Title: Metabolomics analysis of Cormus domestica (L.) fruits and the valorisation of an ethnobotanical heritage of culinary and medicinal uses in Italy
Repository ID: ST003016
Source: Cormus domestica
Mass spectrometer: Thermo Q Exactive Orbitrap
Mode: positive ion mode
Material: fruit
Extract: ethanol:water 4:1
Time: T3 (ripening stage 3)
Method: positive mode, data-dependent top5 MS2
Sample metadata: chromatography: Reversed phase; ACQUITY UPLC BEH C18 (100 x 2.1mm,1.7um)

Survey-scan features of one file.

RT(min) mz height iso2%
10.80 325.2111 2.3e6 -
10.80 466.5342 1.7e6 -
10.80 265.1796 1.2e6 -
10.80 384.3106 1.1e6 -
10.81 249.1847 5.3e6 -
10.81 483.3805 2.0e6 -
10.81 162.9913 8.6e5 -
10.81 135.0803 8.5e5 -
10.81 281.2452 5.8e5 -
10.83 308.2945 5.9e6 -
10.83 325.2711 3.5e6 -
10.83 357.2996 2.2e6 -
10.83 441.2520 1.8e6 -
10.83 447.2690 1.3e6 -
10.83 141.9584 1.1e6 -
10.84 509.3599 1.5e6 -
10.84 140.0680 8.5e5 -
10.84 377.3021 7.3e5 -
10.84 473.3960 6.2e5 -
10.85 408.3080 3.6e6 -
10.85 205.0568 1.1e6 -
10.85 573.1465 7.3e5 -
10.87 104.1068 5.5e6 -
10.87 145.0494 2.4e6 -
10.87 475.4118 1.3e6 -
10.87 162.9915 8.9e5 -
10.88 406.3287 1.7e6 -
10.88 503.4067 5.5e5 -
10.89 296.2946 6.6e6 -
10.89 305.2449 1.1e6 -
10.89 377.2116 9.7e5 -
10.89 149.0181 5.2e5 -
10.91 323.2554 1.4e6 -
10.91 339.2868 9.2e5 -
10.93 379.3179 4.1e6 -
10.93 367.2816 1.1e6 -
10.95 145.0494 2.0e6 -
10.95 417.3699 1.8e6 -
10.95 149.0059 6.7e5 -
10.96 429.2762 1.6e6 -
10.96 349.2711 1.5e6 -
10.96 408.3469 1.3e6 -
10.96 436.3780 8.1e5 -
10.97 508.5812 1.6e6 -
10.97 595.2852 9.3e5 -
10.97 491.4069 6.3e5 -
10.97 617.2668 5.9e5 -
10.99 447.3805 9.2e5 -
10.99 219.0263 5.1e5 -
11.04 475.2361 5.7e6 -
11.04 279.1589 5.5e6 -
11.04 71.0856 1.1e6 -
11.04 492.4060 6.1e5 -
11.05 455.2676 5.7e6 -
11.05 430.3886 4.0e6 -
11.05 259.1903 3.1e6 -
11.05 129.0545 2.7e6 -
11.05 402.3578 2.0e6 -
11.05 479.2340 1.7e6 -
11.05 143.0701 1.5e6 -
11.05 273.2057 1.3e6 -
11.05 101.0596 1.3e6 -
11.05 115.0752 4.9e5 -
11.06 432.3679 3.6e6 -
11.06 400.3413 2.3e6 -
11.06 671.4488 5.6e5 -
11.08 548.6122 7.9e5 -
11.09 517.3861 3.7e6 -
11.09 536.6124 2.0e6 -
11.09 141.9583 9.7e5 -
11.10 338.3414 1.3e6 -
11.10 162.9915 9.6e5 -
11.12 338.2839 1.4e6 -
11.12 149.0063 6.6e5 -
11.12 116.9814 5.9e5 -
11.13 145.0494 2.1e6 -
11.16 519.3653 7.0e5 -
11.17 203.0423 5.8e5 -
11.20 324.3259 4.4e6 -
11.20 346.3078 3.3e6 -
11.24 141.9583 1.2e6 -
11.26 457.2711 1.7e6 -
11.26 831.5739 7.5e5 -
11.26 509.2851 6.9e5 -
11.28 478.3887 1.9e6 -
11.28 464.3730 1.5e6 -
11.28 492.4041 7.4e5 -
11.28 859.6055 5.5e5 -
11.28 203.0429 5.3e5 -
11.28 811.6055 5.0e5 -
11.32 141.9584 1.0e6 -
11.32 162.9915 9.4e5 -
11.34 433.3304 7.7e5 -
11.36 455.3127 3.2e6 -
11.37 905.7560 3.9e6 25
11.38 149.0230 1.7e6 -
11.38 921.7291 6.7e5 -
11.42 149.0060 7.4e5 -
11.42 203.0426 5.5e5 -
11.45 271.0398 5.2e5 -
11.49 145.0493 1.5e6 -
11.50 427.3779 6.2e6 -
11.50 465.3338 2.1e6 -
11.50 444.4045 1.7e6 -
11.50 472.4357 1.2e6 -
11.50 141.9584 1.0e6 -
11.52 352.3571 2.3e6 -
11.52 374.3391 1.7e6 -
11.54 469.3285 3.7e6 -
11.54 447.3443 3.0e6 -
11.54 172.9877 7.1e5 -
11.56 145.0494 1.4e6 -
11.57 394.3465 3.0e6 -
11.57 465.3338 1.6e6 -
11.60 441.3335 2.1e6 -
11.65 225.0342 1.5e6 -
11.69 255.1200 5.1e5 -
11.72 149.0230 1.7e6 -
11.72 192.0864 5.1e5 -
11.73 469.3285 1.4e6 -
11.74 143.0314 5.4e5 -
11.76 610.1839 4.3e6 -
11.76 219.0263 1.0e6 -
11.76 251.1250 5.3e5 -
11.77 770.8504 5.4e5 -
11.80 659.5216 9.0e5 -
11.81 691.5480 6.0e5 -
11.84 149.0229 1.5e6 -
11.84 209.0782 6.8e5 -
11.86 657.5058 1.1e6 -
11.87 203.0429 6.0e5 -
11.90 145.0493 1.2e6 -
11.91 75.0997 1.3e6 -
11.97 149.0230 1.7e6 -
12.01 145.0494 1.3e6 -
12.02 223.1301 5.1e5 -
12.03 592.4567 4.9e6 -
12.03 585.3548 4.9e6 -
12.03 620.4880 2.7e6 -
12.03 305.1382 1.7e6 -
12.03 631.3508 1.7e6 -
12.03 959.6568 1.2e6 -
12.03 705.3553 1.2e6 -
12.03 939.6888 9.3e5 -
12.06 722.5267 3.5e6 -
12.06 513.3701 3.4e6 -
12.06 663.4531 3.0e6 -
12.06 492.4408 2.5e6 -
12.06 475.4138 9.1e5 -
12.09 879.7315 1.7e6 -
12.09 141.9584 8.9e5 -
12.10 149.0230 1.8e6 -
12.10 893.6986 1.8e6 -
12.10 872.7690 8.2e5 -
12.10 116.9824 6.0e5 -
12.11 219.0263 1.2e6 -
12.13 217.1043 2.1e6 -
12.15 659.5217 5.6e5 -
12.17 186.0452 7.2e5 -
12.18 894.7023 1.1e6 -
12.18 141.9584 9.2e5 -
12.18 180.1355 6.9e5 -
12.21 327.1776 9.8e5 -
12.22 157.0469 7.5e5 -
12.22 169.0467 6.5e5 -
12.25 149.0064 9.2e5 -
12.25 203.0426 5.8e5 -
12.28 566.8883 1.4e6 -
12.28 227.9545 1.0e6 -
12.28 181.0832 9.8e5 -
12.28 197.1145 6.4e5 -
12.28 764.8335 5.8e5 -
12.31 145.0492 1.2e6 -
12.31 108.0806 7.7e5 -
12.32 149.0059 8.8e5 -
12.32 84.0807 6.5e5 -
12.34 172.9876 6.8e5 -
12.35 169.0830 5.9e5 -
12.35 516.8503 5.7e5 -
12.36 492.8838 1.8e6 -
12.36 253.1408 1.5e6 -
12.36 241.1407 1.3e6 -
12.36 921.7183 8.9e5 -
12.36 141.9584 7.9e5 -
12.39 145.0493 1.2e6 -
12.42 204.9568 1.5e6 -
12.42 628.8586 9.3e5 -
12.42 349.1831 5.4e5 -
12.43 919.7143 3.3e6 -
12.43 898.7851 1.4e6 -
12.43 215.1251 6.8e5 -
12.43 881.7581 5.4e5 -
12.44 272.9442 1.2e6 -
12.44 387.0566 8.4e5 -
12.44 353.1452 7.6e5 -
12.44 172.9876 6.6e5 -
12.47 116.9813 7.6e5 -
12.47 203.0424 5.4e5 -
12.48 116.1432 3.6e6 -
12.48 183.0626 7.6e5 -
12.52 162.9915 1.3e6 -
12.52 429.3183 5.3e5 -
12.54 239.1251 1.6e6 -
12.54 261.1307 1.3e6 -
12.54 634.8756 1.0e6 -
12.54 305.1570 8.4e5 -
12.54 223.0936 6.1e5 -
12.55 312.8883 3.7e6 -
12.55 281.0482 3.2e6 -
12.55 255.1564 1.6e6 -
12.55 168.9956 1.5e6 -
12.55 201.0367 1.5e6 -
12.55 120.1017 1.0e6 -
12.55 267.0326 5.7e5 -
12.56 424.8964 2.5e6 -
12.56 149.0071 9.8e5 -
12.56 231.0473 8.5e5 -
12.59 702.8630 7.1e5 -
12.60 149.0231 1.8e6 -
12.60 141.9584 8.2e5 -
12.60 133.0397 5.4e5 -
12.63 211.0938 1.0e6 -
12.63 135.0025 7.3e5 -
12.63 199.0937 6.7e5 -
12.63 242.9253 6.3e5 -
12.64 297.1961 1.1e6 -
12.64 217.0680 1.1e6 -
12.64 187.0575 9.8e5 -
12.64 155.1039 6.2e5 -
12.64 269.1357 5.8e5 -
12.65 302.1442 2.2e6 -
12.65 145.0493 1.0e6 -
12.67 242.2839 1.7e6 -
12.67 213.1092 5.5e5 -
12.68 430.9134 3.3e6 -
12.68 245.0782 5.8e5 -
12.68 259.0937 5.1e5 -
12.69 548.5034 6.5e6 -
12.69 362.9260 4.0e6 -
12.69 576.5348 3.1e6 -
12.69 560.5034 2.2e6 -
12.69 475.4144 1.9e6 -
12.69 107.0490 1.2e6 -
12.69 341.1569 9.0e5 -
12.69 303.8972 5.1e5 -
12.71 356.9091 3.1e6 -
12.71 498.9008 2.1e6 -
12.71 225.1094 1.7e6 -
12.71 149.0189 8.2e5 -
12.71 450.8596 8.0e5 -
12.71 335.1250 5.9e5 -
12.71 116.9914 5.8e5 -
12.71 408.9187 5.6e5 -
12.71 340.9316 5.4e5 -
12.72 157.0833 4.5e6 -
12.72 560.8713 1.2e6 -
12.72 216.9224 1.1e6 -
12.72 141.0884 1.1e6 -
12.72 641.5110 8.8e5 -
12.72 245.1146 7.8e5 -
12.72 382.8723 7.5e5 -
12.72 191.0314 5.6e5 -
12.72 853.7246 5.0e5 -
12.73 185.1146 5.1e6 -
12.73 171.0989 3.4e6 -
12.73 173.0782 2.5e6 -
12.75 236.0713 1.6e6 -
12.75 452.8585 5.7e5 -
12.75 87.0831 5.4e5 -
12.75 133.0395 5.2e5 -
12.75 203.0626 5.0e5 -
12.76 294.9387 4.1e6 -
12.76 86.0963 9.4e5 -
12.76 281.1721 7.4e5 -
12.76 130.1225 7.0e5 -
12.77 699.6047 1.5e6 -
12.77 448.8629 1.4e6 -
12.77 145.0493 1.1e6 -
12.77 128.1432 6.9e5 -
12.77 696.8462 6.8e5 -
12.80 131.1622 1.2e6 -
12.80 172.9877 7.2e5 -
12.80 384.8711 5.2e5 -
12.81 139.0633 5.1e5 -
12.82 197.0782 1.0e6 -
12.84 129.0300 1.9e6 -
12.84 304.8944 7.5e5 -
12.84 236.9067 6.8e5 -
12.85 80.9477 7.1e5 -
12.86 145.0493 1.1e6 -
12.86 195.0986 6.2e5 -
12.86 171.0737 5.0e5 -
12.88 149.0229 1.7e6 -
12.88 173.0418 1.3e6 -
12.88 139.0728 6.9e5 -
12.88 201.0730 5.6e5 -
12.89 237.1458 9.3e5 -
12.89 106.0403 5.7e5 -
12.89 136.1119 5.3e5 -
12.90 231.0837 5.6e5 -
12.92 116.9904 6.6e5 -
12.94 200.1336 1.1e6 -
12.94 881.7489 6.4e5 -
12.95 380.8755 1.4e6 -
12.95 203.0425 5.1e5 -
12.95 267.1565 5.1e5 -
12.97 149.0054 1.3e6 -
12.98 172.9868 6.8e5 -
12.99 184.9732 4.5e6 -
12.99 244.9009 3.1e6 -
12.99 213.1458 1.8e6 -
12.99 442.8460 7.1e5 -
12.99 249.1571 7.0e5 -
12.99 152.0458 6.7e5 -
12.99 133.0291 6.4e5 -
12.99 170.9574 6.1e5 -
13.01 105.0396 4.9e6 -
13.01 282.9048 2.3e6 -
13.01 418.8794 9.2e5 -
13.01 486.8668 8.6e5 -
13.01 229.1407 8.2e5 -
13.01 314.9310 5.5e5 -
13.02 152.9469 6.0e6 -
13.02 137.0657 2.9e6 -
13.02 162.9913 2.8e6 -
13.02 201.1095 2.6e6 -
13.02 350.8920 1.7e6 -
13.02 239.1614 1.6e6 -
13.02 151.0813 1.4e6 -
13.02 133.0397 7.7e5 -
13.02 230.9660 5.8e5 -
13.02 150.0083 5.4e5 -
13.02 252.9606 5.4e5 -
13.03 142.0348 6.6e6 16
13.03 151.0449 4.5e6 -
13.03 161.0293 3.4e6 -
13.03 166.0612 2.3e6 -
13.03 145.9540 1.4e6 -
13.03 297.0492 1.4e6 -
13.03 374.8586 1.3e6 -
13.03 117.9820 1.2e6 -
13.03 249.0453 1.0e6 -
13.03 174.0609 8.3e5 -
13.03 178.0103 6.3e5 -
13.03 136.0732 6.0e5 -
13.05 130.9874 6.5e6 -
13.05 246.9436 5.0e6 -
13.05 119.0188 3.5e6 -
13.05 119.0552 3.0e6 -
13.05 214.9172 2.1e6 -
13.05 246.8978 2.1e6 -
13.05 278.9700 2.0e6 -
13.05 308.8684 1.6e6 -
13.05 237.1094 1.2e6 -
13.05 247.0120 1.2e6 -
13.05 310.8671 1.2e6 -
13.05 131.0014 1.1e6 -
13.05 110.0085 9.0e5 -
13.05 171.0625 5.9e5 -
13.05 510.8335 5.8e5 -
13.06 102.9701 6.0e6 -
13.06 143.9588 4.6e6 -
13.06 131.9612 4.5e6 -
13.06 306.8713 3.0e6 -
13.06 184.9853 2.5e6 -
13.06 879.7404 2.5e6 -
13.06 314.8851 2.2e6 -
13.06 203.0581 1.7e6 -
13.06 235.0850 1.4e6 -
13.06 88.9524 1.3e6 -
13.06 376.8552 9.7e5 -
13.06 186.9812 9.4e5 -
13.06 107.0371 9.3e5 -
13.06 140.9614 8.1e5 -
13.06 264.9542 6.8e5 -
13.06 430.2432 6.5e5 -
13.06 112.0069 6.1e5 -
13.06 103.9779 6.0e5 -
13.06 378.8542 5.4e5 -
13.07 127.9639 1.6e6 -
13.07 242.8797 1.4e6 -
13.07 248.8965 1.3e6 -
13.07 617.5107 1.3e6 -
13.07 178.9104 1.2e6 -
13.07 157.0018 9.3e5 -
13.07 223.0487 8.2e5 -
13.07 98.9611 7.3e5 -
13.07 124.9757 7.2e5 -
13.07 217.0743 7.0e5 -
13.07 258.8914 7.0e5 -
13.07 254.9325 6.6e5 -
13.07 127.1228 6.5e5 -
13.07 136.0041 6.2e5 -
13.07 324.2166 6.0e5 -
13.07 283.9065 5.5e5 -
13.07 193.0832 5.0e5 -
13.07 279.0385 4.9e5 -
13.08 88.9908 5.5e6 -
13.08 306.9320 3.7e6 -
13.08 202.9702 3.5e6 -
